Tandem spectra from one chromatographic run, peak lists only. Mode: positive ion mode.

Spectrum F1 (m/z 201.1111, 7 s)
101.0699  3 | 111.0761  32 | 127.1595  1 | 129.0415  97 | 137.0840  1 | 141.1505  1 | 145.1123  1 | 147.0312  7 | 153.1691  1 | 155.0699  3 | 157.0652  2 | 159.1282  1 | 165.1390  2 | 169.0969  13 | 171.0660  1 | 172.9756  3 | 183.1274  100

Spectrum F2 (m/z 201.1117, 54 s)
101.1141  4 | 111.0985  26 | 129.1034  100 | 147.0885  7 | 153.1071  2 | 154.9978  3 | 157.0281  3 | 159.1292  1 | 165.1375  3 | 169.0182  17 | 171.0894  1 | 173.0865  4 | 183.0807  100 | 184.0863  1

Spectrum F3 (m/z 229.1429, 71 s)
83.1096  5 | 101.1189  3 | 111.0727  7 | 129.1010  35 | 141.0690  5 | 147.0553  42 | 183.0888  2 | 185.0630  2 | 193.0921  11 | 196.9975  3 | 201.1103  1 | 211.1407  100

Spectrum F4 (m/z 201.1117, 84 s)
101.1087  4 | 111.1062  29 | 129.0838  100 | 147.0897  8 | 153.1005  2 | 155.0501  2 | 157.0151  2 | 165.1470  2 | 168.9983  11 | 173.1596  2 | 183.1138  98

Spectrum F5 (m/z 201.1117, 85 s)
101.0997  4 | 111.0890  29 | 129.0711  92 | 145.1474  1 | 147.0496  7 | 153.0984  3 | 155.1000  3 | 156.9890  2 | 159.1141  1 | 165.1376  2 | 169.0063  12 | 173.0621  2 | 183.1100  100

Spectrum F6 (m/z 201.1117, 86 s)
101.1220  4 | 111.1120  29 | 129.1153  99 | 147.0949  7 | 153.1469  2 | 155.0805  3 | 157.0497  3 | 159.2020  2 | 165.1669  3 | 169.0157  13 | 173.1701  3 | 183.1052  100 | 187.0826  1

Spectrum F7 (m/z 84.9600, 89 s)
57.0787  100 | 59.0096  7 | 67.0944  77 | 69.0260  12

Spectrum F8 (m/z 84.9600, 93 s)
55.0002  6 | 57.1385  36 | 59.1650  4 | 67.0273  100

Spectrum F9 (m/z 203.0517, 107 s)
81.0154  16 | 83.0411  23 | 119.1229  1 | 121.1641  2 | 135.1239  2 | 140.1569  1 | 143.1258  100 | 149.0178  4 | 155.1604  2 | 157.0276  2 | 185.0146  20

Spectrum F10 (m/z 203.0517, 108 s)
81.1142  9 | 83.0655  11 | 135.1115  4 | 143.0512  100 | 161.1263  2 | 185.1620  23

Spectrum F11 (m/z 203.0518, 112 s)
131.0928  3 | 141.0332  4 | 143.0530  100 | 170.1411  2 | 185.0451  50

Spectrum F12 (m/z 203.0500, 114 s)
121.1607  1 | 143.0474  100 | 157.0326  5 | 158.0809  10 | 161.1717  5 | 167.0182  3 | 171.1670  1 | 185.0176  40

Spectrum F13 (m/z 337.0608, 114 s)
132.0520  8 | 138.1046  6 | 146.0362  4 | 160.0493  3 | 175.0792  22 | 178.0530  4 | 203.1075  100 | 204.0148  68 | 217.0952  62 | 221.0515  12 | 233.0689  19 | 235.1133  4 | 247.1124  86 | 275.1407  7 | 277.1065  3 | 279.1013  64 | 291.1324  14 | 293.1310  11

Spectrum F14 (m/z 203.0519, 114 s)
113.1297  8 | 119.9945  3 | 143.1417  100 | 144.9113  5 | 165.0497  13 | 167.1103  9 | 175.1842  4 | 185.1961  61 | 194.1656  29

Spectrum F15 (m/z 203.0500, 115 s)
82.9944  6 | 113.1159  9 | 116.1066  42 | 133.1330  3 | 143.1128  100 | 159.0184  3 | 160.2033  2 | 173.0384  4 | 175.1441  15 | 185.0887  57

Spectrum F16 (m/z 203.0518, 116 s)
70.1022  9 | 83.0296  2 | 88.0948  44 | 113.1116  2 | 116.0456  73 | 133.1791  44 | 143.0118  23 | 157.1454  2 | 158.1283  60 | 159.1513  2 | 168.0432  2 | 172.1323  100 | 175.0145  3 | 185.1435  23 | 188.0644  3

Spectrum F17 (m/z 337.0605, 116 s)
132.0424  9 | 138.1042  7 | 146.0800  5 | 160.1271  3 | 175.0779  24 | 178.0043  5 | 203.1083  100 | 204.0433  75 | 217.0920  66 | 221.0899  12 | 233.1207  20 | 235.2028  3 | 247.1156  95 | 275.1039  6 | 279.1552  65 | 291.1404  15 | 293.1566  11 | 319.2109  3

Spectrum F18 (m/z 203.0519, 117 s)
88.1022  27 | 115.1280  22 | 116.0741  36 | 132.0610  3 | 133.1057  31 | 143.0043  10 | 158.0958  61 | 158.9944  3 | 172.1129  100 | 172.8606  2 | 185.1761  9 | 186.1008  4 | 188.1768  1

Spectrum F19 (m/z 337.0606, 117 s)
132.0644  7 | 138.0901  7 | 146.0678  5 | 160.1353  3 | 175.0870  23 | 178.0614  3 | 203.1076  100 | 204.0375  74 | 217.1143  68 | 221.1121  13 | 233.1471  21 | 235.2092  4 | 247.1312  93 | 275.1497  7 | 277.1205  3 | 279.1584  69 | 291.1129  14 | 293.1554  13

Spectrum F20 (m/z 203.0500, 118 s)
88.1026  28 | 97.1292  1 | 116.0745  54 | 125.1141  5 | 126.1079  7 | 127.9563  2 | 133.1019  38 | 141.0897  2 | 143.0326  20 | 144.0434  2 | 158.1151  54 | 159.1477  5 | 160.0923  2 | 172.1118  100 | 175.1934  5 | 185.0501  13 | 186.1107  5 | 187.8872  1

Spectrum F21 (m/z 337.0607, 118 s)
132.0473  8 | 138.1227  7 | 146.0772  4 | 160.0891  4 | 175.1167  24 | 178.0844  5 | 203.1068  100 | 204.0355  70 | 213.1249  3 | 217.1072  64 | 221.1080  11 | 233.1317  20 | 235.0906  4 | 247.1378  94 | 275.1434  7 | 279.1346  63 | 291.1167  15 | 293.1742  11

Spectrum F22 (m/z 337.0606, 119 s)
132.0733  9 | 138.1018  7 | 146.0810  4 | 160.0888  4 | 175.0778  22 | 178.0383  4 | 203.0844  100 | 204.0274  73 | 217.1201  63 | 221.1046  12 | 233.1084  20 | 235.1497  3 | 247.1295  90 | 248.0793  3 | 275.1307  6 | 279.1143  62 | 291.1643  13 | 293.1334  12

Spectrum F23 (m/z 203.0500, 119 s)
70.0691  4 | 88.1028  31 | 100.1040  41 | 113.1407  2 | 115.1238  19 | 116.0825  38 | 132.1240  2 | 133.1374  29 | 133.8665  2 | 143.0932  17 | 144.1234  3 | 158.0971  43 | 160.0906  1 | 167.2084  2 | 172.1134  100 | 175.0522  4 | 185.1241  27 | 186.1754  9

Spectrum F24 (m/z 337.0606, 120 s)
132.0805  8 | 138.1035  7 | 146.0993  4 | 175.1076  24 | 178.0430  5 | 203.1312  100 | 204.0779  72 | 217.1177  67 | 221.1171  13 | 233.0903  20 | 235.2270  4 | 247.1460  94 | 248.1604  5 | 275.1545  7 | 277.2083  4 | 279.1404  66 | 291.1607  17 | 293.1437  11

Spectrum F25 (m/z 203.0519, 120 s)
70.0960  10 | 113.0233  2 | 143.1612  23 | 146.1492  2 | 158.1564  61 | 159.1915  1 | 160.0327  1 | 167.1840  3 | 172.1236  100 | 173.1772  1 | 175.1141  1 | 185.2215  47 | 186.2128  9

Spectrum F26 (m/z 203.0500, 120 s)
70.0899  11 | 88.1157  37 | 97.0750  2 | 100.1060  79 | 111.1507  2 | 114.1110  4 | 115.1290  30 | 116.1538  54 | 125.1278  42 | 126.1291  28 | 132.1468  4 | 143.0898  38 | 158.0975  60 | 159.1991  2 | 172.0979  100 | 175.0921  2 | 185.1541  81 | 186.1861  16

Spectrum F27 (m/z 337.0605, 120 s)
131.9685  7 | 138.0581  8 | 146.0531  4 | 160.1348  4 | 175.0557  22 | 178.0067  4 | 203.0522  100 | 204.0144  70 | 217.0694  61 | 221.0861  10 | 233.0397  18 | 235.0684  3 | 247.0871  87 | 248.0620  3 | 275.1096  7 | 279.1357  62 | 291.0851  13 | 293.1101  11

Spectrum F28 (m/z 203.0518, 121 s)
86.0909  1 | 112.1441  3 | 131.1104  1 | 132.1048  3 | 133.1088  24 | 143.1401  44 | 144.0924  2 | 157.1916  4 | 158.1736  43 | 159.0757  3 | 172.1959  100

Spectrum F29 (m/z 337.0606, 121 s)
132.0474  7 | 138.1195  8 | 146.0599  4 | 160.1342  4 | 175.0818  23 | 178.0659  4 | 203.1123  100 | 204.0488  72 | 213.0897  3 | 217.1147  65 | 221.1158  11 | 233.1097  20 | 247.1330  94 | 248.1323  3 | 275.1333  8 | 279.1611  62 | 291.1554  14 | 293.1642  11

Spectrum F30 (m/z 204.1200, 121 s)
85.0944  100 | 144.1378  7 | 145.0583  93

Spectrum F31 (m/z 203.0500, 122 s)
71.0387  1 | 84.0788  2 | 86.1152  2 | 88.0469  16 | 113.0347  8 | 114.9913  36 | 130.0752  3 | 131.9767  12 | 133.1092  29 | 143.1309  100 | 144.1130  2 | 158.1220  90 | 161.1458  14 | 167.0903  5 | 185.0937  78

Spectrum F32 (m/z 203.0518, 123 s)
81.0278  5 | 100.1043  70 | 113.0447  13 | 117.0825  4 | 125.1067  40 | 140.0677  4 | 142.9293  94 | 146.1031  5 | 158.9982  2 | 167.1542  4 | 172.1286  100 | 173.2197  8 | 185.0765  98 | 186.0063  20

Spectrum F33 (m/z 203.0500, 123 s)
86.0297  9 | 113.1289  14 | 116.1453  67 | 129.1338  2 | 133.1176  37 | 142.9876  90 | 157.1365  2 | 158.1748  46 | 171.0139  2 | 172.1657  100 | 172.8657  6 | 185.1315  94 | 186.0760  9

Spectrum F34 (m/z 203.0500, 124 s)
80.8812  2 | 85.1159  12 | 100.1281  56 | 116.1420  30 | 126.1413  23 | 127.1658  2 | 132.1055  8 | 133.1451  32 | 143.1765  100 | 157.1476  1 | 159.1153  1 | 164.8977  3 | 172.2194  90 | 185.1288  59 | 186.2065  8 | 187.9949  3

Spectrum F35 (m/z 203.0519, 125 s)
98.0374  1 | 116.1014  40 | 143.0716  100 | 144.1875  6 | 159.1753  2 | 161.1347  1 | 165.0836  4 | 167.0986  8 | 171.1627  2 | 172.1495  78 | 185.1143  58

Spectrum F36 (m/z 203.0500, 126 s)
72.1003  1 | 80.9202  1 | 100.0406  72 | 116.0889  55 | 126.1533  10 | 140.1303  2 | 143.1656  95 | 146.1355  5 | 157.0963  15 | 158.1246  45 | 171.0018  4 | 172.1899  95 | 185.1651  100 | 186.1994  9

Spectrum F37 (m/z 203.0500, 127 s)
111.1300  3 | 113.0773  14 | 114.1107  3 | 115.0996  11 | 129.0146  4 | 130.1362  4 | 132.0844  5 | 134.0913  3 | 143.1461  57 | 158.1332  36 | 172.2158  100 | 175.1777  15 | 185.1471  84

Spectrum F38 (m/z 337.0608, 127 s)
132.0435  8 | 138.0920  7 | 146.0353  5 | 160.0463  3 | 175.0784  26 | 178.0065  5 | 203.0924  100 | 204.0289  69 | 217.0881  66 | 221.0833  12 | 233.0852  19 | 235.1043  3 | 247.1064  86 | 247.7255  4 | 275.1261  6 | 279.1400  69 | 291.1511  12 | 293.1301  12

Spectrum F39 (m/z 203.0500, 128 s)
100.0760  56 | 111.1403  2 | 115.0995  18 | 116.0635  34 | 125.1657  26 | 126.0843  14 | 139.1197  2 | 143.1362  80 | 144.0739  3 | 157.1173  2 | 158.1225  45 | 159.1307  7 | 160.0183  1 | 167.1880  3 | 172.2120  100 | 175.1292  7 | 185.0776  45 | 186.0093  12

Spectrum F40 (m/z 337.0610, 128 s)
132.0441  8 | 138.0778  7 | 146.0125  4 | 175.0562  24 | 178.0191  4 | 203.0682  100 | 204.0229  74 | 217.0469  65 | 221.0673  11 | 233.0692  20 | 235.1475  3 | 247.0950  89 | 247.7860  3 | 275.1007  7 | 279.0998  66 | 291.0739  11 | 293.0858  12 | 319.1766  3

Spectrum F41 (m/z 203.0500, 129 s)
70.0885  8 | 81.0315  3 | 113.0874  5 | 114.1449  9 | 116.1536  70 | 125.1676  39 | 130.1382  7 | 143.1862  100 | 144.1160  6 | 157.1824  1 | 159.0669  21 | 167.1768  4 | 171.0985  2 | 172.1992  57 | 175.1988  9 | 184.0251  2 | 185.1172  91 | 186.1212  10

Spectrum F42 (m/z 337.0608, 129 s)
132.1010  8 | 138.1176  7 | 146.1137  4 | 160.1091  3 | 175.0955  23 | 178.0487  4 | 203.1310  100 | 204.0437  70 | 217.1064  58 | 221.1398  11 | 233.1013  19 | 235.1196  3 | 247.1548  86 | 275.1186  6 | 277.2034  3 | 279.1567  61 | 291.1347  11 | 293.1583  10

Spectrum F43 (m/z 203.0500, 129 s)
83.9601  2 | 113.1337  8 | 114.1291  4 | 116.1277  67 | 128.9522  2 | 130.1653  3 | 132.0738  8 | 143.1201  72 | 147.1451  5 | 150.1087  2 | 159.1503  5 | 164.8703  3 | 173.1976  2 | 184.1825  13 | 185.2133  100

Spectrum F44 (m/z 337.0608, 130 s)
132.0696  8 | 138.1303  7 | 146.0874  4 | 160.1236  3 | 175.1046  24 | 178.0515  4 | 203.1247  100 | 204.0553  70 | 217.1356  66 | 221.1339  12 | 233.1395  20 | 235.1464  4 | 247.1563  91 | 275.1501  6 | 279.1588  67 | 291.1417  10 | 293.1777  12 | 319.1331  3

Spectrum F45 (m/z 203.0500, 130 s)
70.0721  15 | 107.0863  4 | 116.1145  55 | 119.1468  4 | 124.1093  3 | 125.1663  25 | 133.1605  52 | 143.1719  84 | 144.0826  4 | 146.0934  4 | 147.1749  3 | 158.1496  76 | 159.1904  20 | 171.1398  12 | 172.1093  100 | 175.1539  14 | 185.0794  73 | 186.1452  19

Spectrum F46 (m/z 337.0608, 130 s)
132.0527  7 | 138.0892  7 | 146.1270  4 | 160.0686  3 | 175.0789  26 | 178.0423  5 | 203.1097  100 | 204.0496  69 | 217.1073  66 | 221.0746  12 | 233.0924  20 | 235.0847  4 | 247.0924  89 | 261.1192  3 | 275.1212  6 | 279.1341  62 | 291.1108  10 | 293.1136  11

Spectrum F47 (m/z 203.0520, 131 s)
100.0872  71 | 114.1347  6 | 126.1675  10 | 130.1092  5 | 132.0902  2 | 140.1165  1 | 143.1230  63 | 144.1033  2 | 145.1378  2 | 146.0945  6 | 150.0903  1 | 171.2073  6 | 172.1786  79 | 175.2094  12 | 185.2205  100

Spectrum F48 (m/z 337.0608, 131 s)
132.0472  8 | 138.1017  7 | 146.0756  5 | 160.0955  3 | 175.0674  23 | 178.0680  3 | 203.1210  100 | 204.0385  68 | 213.0817  3 | 217.0875  63 | 221.1172  11 | 233.0888  20 | 235.0962  3 | 247.1442  86 | 275.1292  7 | 279.1353  60 | 291.0960  10 | 293.1460  11

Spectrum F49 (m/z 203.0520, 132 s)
82.9785  2 | 99.0285  2 | 105.1368  4 | 112.0963  1 | 116.1109  36 | 117.1242  2 | 131.1104  2 | 143.1413  58 | 144.1539  1 | 146.0001  1 | 150.1379  4 | 158.1027  29 | 159.9700  4 | 172.1706  95 | 175.1395  10 | 184.1093  4 | 185.1497  100 | 186.1919  19

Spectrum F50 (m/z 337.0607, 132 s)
132.0422  7 | 138.0897  6 | 146.0470  5 | 160.0675  4 | 175.0830  23 | 178.0348  4 | 203.1065  100 | 204.0125  69 | 217.0659  64 | 221.1070  12 | 233.0902  19 | 235.0823  3 | 247.1111  91 | 275.0967  6 | 279.1233  62 | 291.1024  10 | 293.1508  13 | 319.1130  3

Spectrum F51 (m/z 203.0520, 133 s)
70.0906  7 | 100.0755  100 | 113.1044  4 | 115.1518  20 | 116.1476  27 | 125.0619  33 | 126.1482  25 | 127.1674  3 | 129.9951  4 | 133.0874  22 | 143.0622  36 | 146.0144  3 | 157.1836  3 | 159.1721  3 | 160.0220  3 | 161.0775  3 | 172.1635  58 | 185.1235  89

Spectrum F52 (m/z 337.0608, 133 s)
132.0916  8 | 138.1524  6 | 146.0898  5 | 160.0907  4 | 175.1183  24 | 178.0886  4 | 203.1272  100 | 204.0677  72 | 213.2060  3 | 217.1127  64 | 221.1469  11 | 233.1221  20 | 235.0593  4 | 247.1517  87 | 275.1956  6 | 279.1693  67 | 291.1704  11 | 293.1758  12

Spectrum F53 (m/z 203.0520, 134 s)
100.0537  82 | 111.0027  2 | 114.1145  10 | 115.1456  15 | 116.0476  40 | 119.1284  3 | 126.1248  43 | 129.0472  5 | 132.1597  3 | 143.1618  44 | 145.1785  2 | 156.0955  2 | 158.1903  48 | 160.1193  8 | 175.1717  23 | 185.1857  100 | 186.2325  12 | 188.1058  6

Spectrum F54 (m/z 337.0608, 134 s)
132.0256  7 | 138.0688  7 | 146.0338  5 | 160.1469  4 | 175.0726  24 | 178.0308  4 | 203.0626  100 | 203.9728  72 | 213.0278  3 | 217.0630  67 | 221.0763  12 | 233.0871  20 | 235.0754  3 | 247.0713  89 | 275.0927  7 | 279.1135  63 | 291.1002  10 | 293.1428  12

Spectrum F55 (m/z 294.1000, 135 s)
132.0767  19 | 133.0896  10 | 160.0387  100 | 161.0459  71 | 247.0857  6 | 248.1259  12

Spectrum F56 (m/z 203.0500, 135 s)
114.1193  3 | 115.1572  9 | 116.0998  24 | 125.0758  26 | 126.1563  32 | 132.0929  3 | 133.0334  20 | 143.1765  28 | 146.0465  3 | 150.0512  3 | 157.0558  4 | 158.1562  28 | 160.0974  9 | 167.1627  4 | 172.0874  45 | 175.0809  9 | 185.0961  100 | 186.1198  22

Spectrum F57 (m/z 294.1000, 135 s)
132.1309  17 | 133.1142  9 | 160.1129  100 | 161.0926  65 | 247.1800  7 | 248.1735  10

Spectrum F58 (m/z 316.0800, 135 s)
138.1480  32 | 154.0843  24 | 156.1153  17 | 163.1837  9 | 168.1146  8 | 183.0642  8 | 195.0869  18 | 199.0886  5 | 207.1147  9 | 211.1043  30 | 213.1548  10 | 225.1281  15 | 239.1404  100 | 253.1798  30 | 255.1909  8 | 256.2070  36 | 258.1335  13 | 271.1572  32

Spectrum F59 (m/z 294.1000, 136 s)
132.0856  17 | 133.0986  8 | 160.0482  100 | 161.0513  66 | 247.1568  7 | 248.1577  8

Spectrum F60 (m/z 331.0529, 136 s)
168.9982  1 | 198.0780  1 | 207.0247  1 | 225.0784  12 | 243.2145  2 | 251.1162  2 | 253.0527  2 | 269.0771  27 | 271.0261  2 | 273.0620  3 | 287.1233  100 | 287.9227  1 | 313.3836  2

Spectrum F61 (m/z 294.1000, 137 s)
132.1129  17 | 133.0928  6 | 160.0865  100 | 161.0746  54 | 247.1415  7 | 248.1424  9

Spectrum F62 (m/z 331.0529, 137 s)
169.1398  1 | 198.0975  1 | 207.0988  1 | 225.0890  16 | 227.1639  1 | 234.9948  1 | 243.1410  2 | 251.0947  2 | 253.1379  2 | 269.1133  31 | 271.1088  3 | 273.1736  4 | 285.1938  2 | 287.1474  100 | 313.2861  4

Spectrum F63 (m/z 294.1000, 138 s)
132.0943  17 | 133.0752  8 | 160.0750  100 | 161.0458  67 | 247.1516  6 | 248.0977  10

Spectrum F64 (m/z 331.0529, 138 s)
169.1062  2 | 225.0841  11 | 227.1395  1 | 251.1263  1 | 255.2549  2 | 269.1114  27 | 271.1931  3 | 273.0951  3 | 285.2760  2 | 287.1238  100 | 313.2890  5

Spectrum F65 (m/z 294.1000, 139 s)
132.1385  17 | 133.1360  7 | 160.1183  100 | 161.1040  56 | 247.1522  7 | 248.1569  8

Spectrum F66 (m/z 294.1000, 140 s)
132.0979  19 | 133.1017  6 | 160.0682  100 | 161.0714  57 | 247.1109  7 | 248.1109  8

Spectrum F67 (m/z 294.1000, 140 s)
132.1376  20 | 133.1208  7 | 160.0871  100 | 161.0948  59 | 247.1371  7 | 248.1542  7

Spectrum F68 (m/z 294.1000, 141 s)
132.0903  18 | 133.1050  10 | 160.0786  100 | 161.0635  75 | 247.1527  7 | 248.1493  12

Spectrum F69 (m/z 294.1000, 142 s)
132.1492  18 | 133.1463  11 | 160.1128  100 | 161.1038  84 | 247.1802  6 | 248.1786  12

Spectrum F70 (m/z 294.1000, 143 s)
132.1130  18 | 133.0950  9 | 160.0699  100 | 161.0590  76 | 247.1513  6 | 248.1309  12

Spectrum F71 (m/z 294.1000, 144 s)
132.1160  18 | 133.0983  6 | 160.1165  100 | 161.0561  50 | 247.1742  7 | 248.1358  7

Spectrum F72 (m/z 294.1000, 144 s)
86.1048  1 | 132.0997  18 | 133.0678  9 | 160.0866  100 | 161.0253  75 | 247.1407  6 | 248.1025  12

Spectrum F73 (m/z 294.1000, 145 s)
132.1117  17 | 133.1167  7 | 160.1141  100 | 161.0831  58 | 247.1451  7 | 248.1725  9

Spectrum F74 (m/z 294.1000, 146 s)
132.1428  18 | 133.1331  6 | 160.1093  100 | 161.0927  50 | 247.1582  7 | 248.1677  7

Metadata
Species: Homo sapiens
Acquired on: LTQ Orbitrap Velos (Thermo Scientific)
Study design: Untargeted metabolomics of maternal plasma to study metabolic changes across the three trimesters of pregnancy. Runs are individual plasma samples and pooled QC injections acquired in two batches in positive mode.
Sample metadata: material: maternal plasma
Data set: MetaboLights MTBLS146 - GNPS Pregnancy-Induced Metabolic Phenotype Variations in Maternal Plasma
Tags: Homo sapiens
